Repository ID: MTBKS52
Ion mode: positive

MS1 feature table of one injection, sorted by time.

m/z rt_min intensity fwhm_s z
111.025 0.04 1.0e1 3 -
185.987 0.09 1.8e1 7 -
135.952 0.09 1.4e1 5 -
130.970 0.14 2.8e1 5 -
143.963 0.16 2.7e1 8 -
220.039 0.18 5.3e0 6 -
128.955 0.19 3.3e1 8 -
111.969 0.19 7.1e0 5 -
143.967 0.20 2.8e1 5 -
182.987 0.24 1.0e1 4 -
114.973 0.25 1.0e1 7 -
107.965 0.26 7.1e0 4 -
145.936 0.27 2.3e1 6 -
111.972 0.27 5.7e0 4 -
115.973 0.28 6.1e0 5 -
186.965 0.29 2.6e1 10 -
100.933 0.30 6.1e0 6 -
100.511 0.30 5.1e0 7 -
155.007 0.32 3.4e1 12 -
146.944 0.32 5.1e0 4 -
145.963 0.33 2.0e1 6 -
107.955 0.35 7.8e0 6 -
220.044 0.35 6.1e0 3 -
135.948 0.36 2.0e1 10 -
118.946 0.36 1.2e1 4 -
185.989 0.36 2.3e1 5 -
117.938 0.37 1.7e1 5 -
241.891 0.38 1.6e1 7 -
258.897 0.38 1.0e1 4 -
107.951 0.39 7.1e0 4 -
144.961 0.39 6.1e0 4 -
128.955 0.41 3.2e1 22 -
102.950 0.41 5.1e0 6 -
143.962 0.45 3.0e1 7 -
408.810 0.46 1.1e1 4 -
101.970 0.47 5.8e0 5 -
112.956 0.47 6.1e0 3 -
155.007 0.48 3.8e1 11 -
135.944 0.48 1.7e1 5 -
118.947 0.49 1.2e1 15 -
